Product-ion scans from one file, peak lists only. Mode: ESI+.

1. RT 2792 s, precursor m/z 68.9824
41.0385	932
41.2833	66
42.0333	529
42.0576	63
42.3921	24
43.5524	119
53.0390	999
53.0682	36

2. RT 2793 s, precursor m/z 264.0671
70.9569	145
96.9754	119
118.0722	121
120.9720	127
122.9881	311
146.9889	335
149.0046	322
151.0193	999
157.8743	210
201.8641	191

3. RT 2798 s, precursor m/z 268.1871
40.9619	999
110.0663	441
118.0626	286
120.8732	348
127.0097	295
137.9738	360
148.0517	417
152.9946	352
222.1294	506
250.1748	679

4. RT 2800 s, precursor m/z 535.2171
113.9625	47
341.1702	63
359.1098	58
359.1809	149
359.2067	64
360.0964	93
401.1228	54
455.1991	48
517.1998	143
535.2132	999

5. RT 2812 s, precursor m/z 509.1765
45.0334	95
113.9632	420
130.0632	105
140.0752	87
154.9890	330
193.9189	999
234.9458	258
257.2255	433
370.1845	91
373.1459	103

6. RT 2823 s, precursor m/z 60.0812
42.0328	61
43.0168	97
43.0830	29
44.0501	999
44.0768	16
44.2455	23
44.3103	44
45.0204	136
45.0571	242
60.0798	20

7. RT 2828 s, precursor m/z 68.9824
41.0398	717
41.1179	28
42.0345	999

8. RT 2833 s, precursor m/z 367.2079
57.0699	166
129.0388	208
130.0850	169
139.0339	200
151.0433	166
184.0966	193
185.0914	179
279.1552	174
309.1573	176
367.2057	999

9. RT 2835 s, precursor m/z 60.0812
43.0188	391
43.0437	12
44.0501	999
45.0577	372
60.0807	295

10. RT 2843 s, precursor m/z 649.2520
179.0675	109
291.1350	154
299.1346	172
317.1126	262
335.1233	257
370.2290	116
427.1459	336
443.1425	131
616.2415	125
649.2497	999

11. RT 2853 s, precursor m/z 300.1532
95.0798	179
170.0903	999
208.1052	653
222.1215	189
226.1129	180
227.1095	241
244.0877	186
250.1145	214
255.1076	160
272.1386	669

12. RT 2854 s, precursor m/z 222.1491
81.0650	43
106.0596	100
107.0686	57
120.9675	129
121.0828	589
122.0909	105
143.9877	42
161.1154	45
162.8987	45
176.1364	999

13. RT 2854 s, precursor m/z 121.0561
51.0186	71
55.0512	39
65.0345	68
67.0246	298
77.0339	999
79.0493	54
91.0495	447
93.0647	140
94.0353	725
106.0604	33

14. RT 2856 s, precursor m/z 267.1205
43.0099	199
55.0455	165
57.0251	335
61.0193	270
69.0242	871
77.0284	124
83.0384	209
85.0181	281
93.0592	620
121.0529	999

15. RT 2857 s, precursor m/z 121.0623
51.0130	82
52.0078	32
65.0276	24
67.0180	105
77.0269	999
79.0417	24
91.0417	543
93.0579	195
94.0277	312
106.0516	19

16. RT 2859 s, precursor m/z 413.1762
69.0222	44
77.0270	17
79.0411	23
93.0561	23
101.0280	23
105.0564	999
106.0593	58
119.0351	38
121.0509	135
142.9246	139

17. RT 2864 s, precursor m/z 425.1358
43.0081	218
57.0605	302
87.0311	274
138.9732	232
181.0689	277
195.0806	316
197.0976	214
259.0617	195
345.1368	999
348.0463	195

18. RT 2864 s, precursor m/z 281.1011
41.0294	178
79.0405	297
81.0575	191
83.0376	209
110.9736	177
119.0355	999
121.0518	232
212.2239	231
237.0440	168
237.1746	192

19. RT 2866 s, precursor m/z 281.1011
81.0573	260
91.0434	247
93.0573	145
119.0367	999
121.0879	148
137.1174	152
167.1020	303
193.0745	212
221.1016	125
263.1061	129

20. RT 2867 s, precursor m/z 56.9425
41.0178	999
41.0287	429

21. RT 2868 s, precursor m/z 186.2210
41.0324	297
57.0631	707
68.0498	52
74.0889	179
81.0611	46
99.0721	64
128.1325	63
130.1495	999
144.0797	68
158.0937	56

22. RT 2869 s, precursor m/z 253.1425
55.0106	405
57.0613	509
83.0776	463
95.0766	478
105.0625	517
109.0818	458
119.0742	532
129.0588	420
211.1096	413
235.1063	999

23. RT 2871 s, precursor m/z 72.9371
42.0320	61
43.0165	52
44.0482	119
44.9960	35
45.0503	29
55.0537	27
55.9327	999
57.0544	83
72.9347	810

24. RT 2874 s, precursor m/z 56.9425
42.0323	39
56.9421	999

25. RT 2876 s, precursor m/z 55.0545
53.9389	673
54.9378	999
54.9676	23
55.0553	38

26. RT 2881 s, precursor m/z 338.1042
179.0135	72
193.0315	124
207.0462	133
223.0389	88
233.0645	67
253.0863	253
261.0569	91
277.0493	126
279.0666	999
297.0762	205

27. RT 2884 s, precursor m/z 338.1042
193.0286	239
205.0277	95
207.0451	193
213.0342	75
223.0384	102
249.0526	110
253.0874	106
261.0569	128
279.0661	999
297.0740	113

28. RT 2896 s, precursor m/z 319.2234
43.0541	691
67.0547	766
93.0692	877
97.0635	759
105.0685	811
107.0845	853
145.1003	999
171.1134	669
261.1446	831
301.2145	962

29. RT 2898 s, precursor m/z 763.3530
295.2010	962
296.2050	88
313.2104	999
314.2150	105
393.1707	44
585.4245	54
603.4358	715
604.4368	79
649.7058	39
701.3710	34

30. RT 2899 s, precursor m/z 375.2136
67.0536	165
100.1103	240
110.0710	134
123.0400	170
123.0814	129
149.0562	168
161.0982	134
243.0611	132
357.2041	225
375.2124	999

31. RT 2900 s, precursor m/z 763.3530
120.9570	37
295.2016	999
296.2050	83
313.2111	803
314.2110	100
505.0421	33
585.4208	36
603.4363	549
604.4385	64
683.3929	68

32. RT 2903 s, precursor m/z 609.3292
77.0378	30
180.1007	402
255.2058	28
303.1679	999
304.1713	129
314.2126	36
361.1738	32
378.8134	28
415.1500	27
484.2415	345

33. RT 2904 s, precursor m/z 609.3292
137.0975	40
180.1007	408
184.0708	29
255.2081	43
303.1688	999
304.1713	57
317.1532	32
355.0652	48
417.2198	29
484.2430	253

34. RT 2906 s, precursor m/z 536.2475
118.0839	43
149.1292	37
177.1237	41
281.0476	46
341.0082	36
342.2035	425
343.2040	81
360.2127	999
361.2203	112
536.2447	230

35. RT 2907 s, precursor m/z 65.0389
61.0101	999

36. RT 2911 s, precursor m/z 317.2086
43.0550	921
55.0544	591
77.0051	907
93.0699	545
94.0316	709
105.0701	591
111.0809	619
119.0861	830
187.1454	581
299.1361	999

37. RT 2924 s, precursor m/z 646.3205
199.0210	33
217.0306	210
300.1382	38
315.0968	52
452.2741	999
453.2832	154
470.2825	32
513.7826	36
528.1717	41
646.3164	39

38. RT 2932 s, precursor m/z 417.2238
142.9371	118
144.9339	163
195.1736	73
251.1146	150
277.8080	64
358.1864	152
390.1766	92
399.2157	78
403.1857	243
417.2238	999

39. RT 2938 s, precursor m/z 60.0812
42.0342	159
43.0189	465
44.0507	999
44.1164	20
45.0578	636
60.0812	183

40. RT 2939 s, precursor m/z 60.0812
42.0349	126
43.0181	390
43.0423	17
43.1095	38
44.0502	999
44.2826	12
44.7749	18
45.0577	255
60.0812	68

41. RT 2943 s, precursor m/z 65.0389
46.9674	217
63.0223	999

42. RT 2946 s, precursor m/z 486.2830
85.0628	69
97.0624	70
123.0778	115
163.1439	59
261.9011	42
269.1150	47
310.2016	91
326.2247	42
367.0775	83
486.2785	999

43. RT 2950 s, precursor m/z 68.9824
41.0393	999
42.0341	937
51.9400	347
59.0399	298
65.9646	794

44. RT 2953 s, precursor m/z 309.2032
55.0535	637
67.0557	790
81.0695	787
96.9377	563
123.0794	687
143.0861	646
149.0585	582
291.0676	999
291.1918	682
309.2056	831

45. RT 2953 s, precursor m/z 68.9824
41.0396	999
42.0346	243
42.0647	13

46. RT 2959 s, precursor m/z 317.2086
91.0522	634
95.0853	632
105.0703	932
109.1010	792
131.0836	639
143.0859	690
147.0791	731
256.1808	999
299.2000	664
317.2043	756

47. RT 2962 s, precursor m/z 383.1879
55.0543	82
107.0842	122
151.0731	67
153.0890	67
162.1353	69
163.0733	103
203.0672	82
263.0440	74
265.1396	70
383.1832	999

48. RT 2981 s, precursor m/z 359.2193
57.0346	531
91.0544	610
95.0847	566
123.0793	676
151.0726	577
191.1040	524
243.0718	564
264.1814	555
299.1354	791
359.2198	999

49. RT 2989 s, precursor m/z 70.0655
41.0395	293
53.0393	124
70.0650	999

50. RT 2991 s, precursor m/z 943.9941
229.0306	115
283.2348	76
745.3727	118
809.3602	77
810.4039	122
864.2487	149
912.3830	166
913.9644	83
914.7508	128
943.9843	999

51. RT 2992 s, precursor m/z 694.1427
86.0977	427
104.1038	363
294.8180	361
301.1539	999
502.1988	664
543.2615	381
566.2046	347
613.3234	399
630.2028	387
685.8077	522

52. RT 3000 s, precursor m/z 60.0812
42.0327	22
42.0425	100
43.0184	89
43.1081	16
44.0502	999
44.0805	14
45.0575	234
60.0797	26

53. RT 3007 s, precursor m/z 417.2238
69.0700	72
98.0575	61
172.1031	61
223.1668	83
237.0902	86
267.0804	111
294.1313	71
336.0840	70
399.1611	67
417.2233	999

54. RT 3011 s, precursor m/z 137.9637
43.0181	144
51.9405	152
55.0554	76
55.9347	252
67.0533	144
77.0370	207
81.0333	214
81.9372	999
120.0435	131
121.0007	113

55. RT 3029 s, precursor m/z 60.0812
42.0352	93
43.0184	214
43.0557	28
44.0503	999
44.0888	15
45.0574	95
60.0812	39

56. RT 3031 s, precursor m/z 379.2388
57.0340	227
84.9615	224
104.0227	186
113.0587	181
126.0220	204
180.9838	174
211.0673	240
261.0526	226
314.2662	236
379.2431	999

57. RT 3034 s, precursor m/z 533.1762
113.9628	579
154.9881	119
178.0861	451
193.9199	820
207.0263	96
234.9459	346
357.2010	344
371.1654	999
372.1683	202
451.1234	661

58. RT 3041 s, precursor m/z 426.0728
100.1107	85
124.0437	66
124.1189	50
143.1057	50
193.1183	66
197.1515	55
262.0635	59
280.1634	53
406.0637	57
426.0703	999

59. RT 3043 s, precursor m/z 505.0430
141.0203	79
148.0028	90
149.0074	82
264.1922	140
269.0625	81
329.0086	999
330.0096	70
447.2116	120
487.2705	67
505.0416	376

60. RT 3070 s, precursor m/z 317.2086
43.0186	866
43.0550	668
67.0546	631
93.0692	999
95.0863	652
109.1000	656
123.0426	822
125.0598	885
161.1341	825
258.1505	750

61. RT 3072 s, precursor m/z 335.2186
67.0534	327
95.0854	441
99.0440	311
138.0349	367
161.1307	326
191.1402	368
221.1311	307
253.1362	468
271.0798	384
335.2155	999

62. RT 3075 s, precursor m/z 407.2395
73.0284	62
85.0286	66
95.0485	90
148.0010	74
194.1148	69
224.8721	59
273.1195	69
279.0486	65
343.2129	69
407.2378	999

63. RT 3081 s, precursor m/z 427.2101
86.0945	56
117.0902	52
123.1145	56
152.0715	41
193.0745	54
232.1155	56
277.2156	47
330.3214	46
367.2383	41
427.2086	999

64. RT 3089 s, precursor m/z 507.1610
113.9641	527
154.9898	220
193.9197	999
212.1001	41
234.9455	396
255.2104	61
296.2858	43
327.1354	46
345.1500	303
425.1086	97

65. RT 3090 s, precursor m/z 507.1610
72.9379	70
113.9631	711
154.9886	266
161.9677	71
193.9192	999
234.9458	320
255.2028	53
287.1953	53
345.1499	455
442.7946	49

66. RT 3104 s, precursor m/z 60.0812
42.0346	105
43.0183	88
43.0366	22
43.9210	34
44.0503	999
45.0576	368
60.0797	52

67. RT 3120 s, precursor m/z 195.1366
41.0377	291
43.0163	513
43.0523	342
55.0519	438
93.0663	449
95.0827	290
109.0607	316
125.0571	304
138.0648	279
195.1330	999

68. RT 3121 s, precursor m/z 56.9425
41.0370	999

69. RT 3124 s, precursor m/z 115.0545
57.9332	24
63.0214	81
65.0373	199
69.9325	24
70.9401	37
72.9351	34
73.9304	37
75.0221	18
89.0366	357
115.0520	999

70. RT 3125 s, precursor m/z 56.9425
42.0321	177
56.9405	999

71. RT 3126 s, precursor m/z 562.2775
72.0791	57
77.0387	53
81.0681	57
259.1254	90
277.1394	999
308.1216	350
405.1665	131
433.1661	56
521.1805	131
562.2720	93

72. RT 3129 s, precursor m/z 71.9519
40.2616	17
42.0344	85
43.0550	51
44.0498	530
55.9342	102
55.9563	88
56.0507	55
57.0584	406
57.3815	19
71.9517	999

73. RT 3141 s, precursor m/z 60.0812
43.0188	178
44.0505	999
45.0578	202
45.6329	11
60.0820	216

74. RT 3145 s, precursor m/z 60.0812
42.0337	103
43.0182	406
43.0351	67
44.0505	999
45.0572	267
60.0812	55

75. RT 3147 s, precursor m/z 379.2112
57.0701	271
85.0656	407
119.0850	267
133.0983	314
157.0990	292
169.0810	260
171.1145	264
221.1185	279
333.2038	325
379.2080	999

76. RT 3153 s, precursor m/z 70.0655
40.0278	108
55.0430	316
70.0649	999

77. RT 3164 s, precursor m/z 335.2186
67.0539	255
79.0540	174
84.0811	169
95.0849	188
105.0695	156
121.0982	271
123.0803	181
159.1144	180
185.0916	178
335.2191	999

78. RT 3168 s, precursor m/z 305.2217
57.0704	640
133.0632	145
147.1150	56
164.8714	55
180.0816	68
189.1255	639
206.0835	59
207.0896	999
235.0956	94
245.1876	182

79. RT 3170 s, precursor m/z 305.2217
57.0707	312
164.8737	76
180.0807	91
189.1261	296
190.0625	83
206.0845	66
207.0910	999
235.0955	61
245.1875	136
305.2214	87

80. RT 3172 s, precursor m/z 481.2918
46.0658	999
207.0900	194
235.0969	570
291.1474	811
306.1698	403
347.0933	158
352.1751	201
362.2244	142
418.2214	129
424.1783	98

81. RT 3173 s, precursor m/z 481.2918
46.0660	999
207.0913	333
235.0956	880
291.1471	935
306.1703	543
352.1746	189
362.2218	314
418.2244	119
424.1817	123
453.1936	161

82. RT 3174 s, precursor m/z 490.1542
279.0202	116
317.0709	628
332.0657	123
347.0812	999
362.0893	158
363.0816	98
403.1440	343
419.1345	167
447.1349	340
462.1488	172

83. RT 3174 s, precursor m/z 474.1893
57.0141	319
156.1334	231
191.1772	325
301.0952	269
330.1279	291
338.0726	569
344.1218	999
346.1205	729
374.1262	648
474.1876	971

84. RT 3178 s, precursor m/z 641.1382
276.1018	92
304.0403	178
322.0467	68
370.0622	74
553.1557	474
579.1337	108
597.1434	142
623.1227	271
624.1226	61
641.1360	999

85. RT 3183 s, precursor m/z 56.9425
41.0258	264
56.9422	999

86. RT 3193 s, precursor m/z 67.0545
40.0172	95
41.0390	999

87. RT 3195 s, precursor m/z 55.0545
53.9391	447
54.9375	889
54.9456	999
54.9679	63
55.0607	115

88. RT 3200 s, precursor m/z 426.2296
100.1111	102
111.1134	38
124.0393	999
139.1108	38
158.0805	35
190.0766	67
220.1748	71
221.1819	59
222.1790	68
426.2254	169

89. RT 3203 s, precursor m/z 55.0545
53.9372	303
54.9377	969
54.9456	999
54.9697	27

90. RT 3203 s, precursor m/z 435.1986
118.0734	100
177.1248	139
192.0586	118
199.0199	280
235.0972	131
259.1644	999
291.1469	252
333.1629	103
417.1835	99
435.2047	601

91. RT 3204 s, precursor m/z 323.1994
67.0542	293
95.0843	281
105.0696	294
107.0862	258
121.0635	313
131.0851	446
133.1006	285
155.0845	313
263.1781	323
323.1957	999

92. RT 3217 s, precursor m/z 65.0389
46.9858	550
50.0155	503
63.0226	999
65.0379	712

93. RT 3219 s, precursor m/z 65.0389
63.0231	999
65.0388	719

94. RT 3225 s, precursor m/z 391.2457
79.0536	158
117.0689	224
153.0513	152
157.0464	192
166.0034	135
211.0423	142
294.0591	162
329.2019	147
345.1886	153
391.2420	999

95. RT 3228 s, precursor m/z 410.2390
60.0815	320
67.0551	296
91.0526	228
100.1126	451
144.1022	358
172.1217	260
319.7226	226
392.1864	281
392.2660	233
410.2373	999

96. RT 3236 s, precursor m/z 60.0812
42.0337	106
43.0182	135
43.3756	23
44.0128	53
44.0504	999
45.0580	279
60.0807	389

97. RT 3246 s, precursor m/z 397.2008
55.0169	74
57.0691	61
62.9825	69
67.0543	73
193.0471	59
258.0201	59
263.1199	82
361.1972	72
379.1866	69
397.1970	999

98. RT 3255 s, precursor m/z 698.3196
147.9997	49
504.2732	360
505.2821	38
522.2844	295
523.2812	56
540.9167	32
572.3158	32
573.2982	32
585.0932	34
698.3159	999

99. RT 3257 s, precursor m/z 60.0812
42.0344	192
43.0182	412
43.0392	22
44.0497	999
44.0735	25
44.1516	21
44.2279	28
44.2432	14
45.0576	526
60.0801	84

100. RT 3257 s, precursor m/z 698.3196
148.0005	74
284.1791	41
359.8773	48
430.8462	59
504.2726	199
505.2766	48
522.2861	473
523.2891	43
611.3250	43
698.3127	999

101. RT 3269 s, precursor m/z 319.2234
43.0183	12
67.0551	19
95.0852	15
109.1009	184
121.0281	126
127.1120	15
138.9941	335
139.9970	12
233.0351	999
234.0385	84

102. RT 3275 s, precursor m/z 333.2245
57.0875	563
81.0906	599
107.1068	552
117.0909	521
119.1088	662
145.1242	625
159.1374	622
283.2267	618
301.2380	471
333.2232	999

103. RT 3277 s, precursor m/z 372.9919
137.0663	25
139.0167	128
168.0818	23
261.0084	22
286.9781	87
288.9940	999
289.9922	38
327.0081	23
329.0271	36
341.0644	39

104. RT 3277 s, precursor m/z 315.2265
43.0705	554
131.1074	990
143.1089	634
159.1372	787
161.1547	947
201.1864	632
205.1399	628
215.1668	596
255.1340	999
269.1782	720

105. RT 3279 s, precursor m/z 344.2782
57.0881	14
81.0898	22
83.1056	19
85.0488	999
86.0526	15
95.1055	17
121.1242	16
144.1244	31
183.1977	53
285.2294	77

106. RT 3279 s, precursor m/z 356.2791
69.0897	24
81.0890	28
83.1057	40
85.0486	999
97.1223	97
125.0129	379
144.1257	27
195.1976	43
297.2276	107
339.2114	28

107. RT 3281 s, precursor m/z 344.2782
57.0889	26
71.1059	28
85.0489	999
95.1067	13
120.9887	10
144.1248	42
183.1976	47
285.2290	68

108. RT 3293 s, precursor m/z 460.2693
46.0659	999
47.0686	59
111.0415	70
115.0722	58
119.0866	334
135.0801	65
244.1306	49
353.1481	67
401.1358	62
402.1378	60

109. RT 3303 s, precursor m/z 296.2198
43.0554	324
57.0688	336
68.0573	365
109.1000	384
131.0858	362
164.1412	316
193.0268	320
226.1118	364
279.1046	524
296.2173	999

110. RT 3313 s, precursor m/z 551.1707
184.0717	48
273.1078	111
301.0474	553
302.0464	81
345.0388	126
454.2894	53
507.1793	999
508.1809	65
533.1599	83
551.1686	585

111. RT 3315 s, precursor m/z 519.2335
159.1153	64
161.1330	163
193.1208	175
251.1229	52
269.1110	386
313.0997	999
314.1011	53
459.2129	79
461.2288	77
475.2250	64

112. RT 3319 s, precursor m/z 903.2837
167.1166	12
291.1125	13
591.1548	37
634.1443	157
635.1486	999
636.1507	152
862.5298	14
865.2451	13
867.0724	22
892.5848	13

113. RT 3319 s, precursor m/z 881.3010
371.1155	25
497.1905	17
525.1868	52
569.1782	104
612.1604	82
613.1675	999
614.1749	110
747.3195	17
863.4243	41
881.2927	63

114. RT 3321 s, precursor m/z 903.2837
291.1178	40
351.2029	49
591.1501	71
617.2789	53
634.1409	147
635.1487	999
636.1514	114
774.7875	48
805.3436	69
883.2783	69

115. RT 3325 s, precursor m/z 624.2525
303.1341	24
324.1021	31
325.1136	999
326.1170	863
327.1204	24
355.1266	36
356.1267	23
448.2638	23
448.2982	27
624.2500	160

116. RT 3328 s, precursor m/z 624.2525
80.0550	25
301.1136	44
324.1058	63
324.1408	30
325.1139	999
326.1174	971
327.1186	70
412.2809	33
430.2958	49
624.2475	125

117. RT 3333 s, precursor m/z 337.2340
43.0548	407
51.0236	235
81.0694	250
107.0860	256
121.1007	312
157.0999	256
161.1325	369
163.1107	266
277.0869	234
337.2341	999

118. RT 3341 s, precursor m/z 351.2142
85.0656	107
119.0868	91
121.0649	110
123.0795	153
133.1011	106
152.0826	108
161.0981	100
213.1602	99
291.0704	123
351.2110	999

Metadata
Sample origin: Homo sapiens
Instrument: 6545 Q-TOF LC/MS
Study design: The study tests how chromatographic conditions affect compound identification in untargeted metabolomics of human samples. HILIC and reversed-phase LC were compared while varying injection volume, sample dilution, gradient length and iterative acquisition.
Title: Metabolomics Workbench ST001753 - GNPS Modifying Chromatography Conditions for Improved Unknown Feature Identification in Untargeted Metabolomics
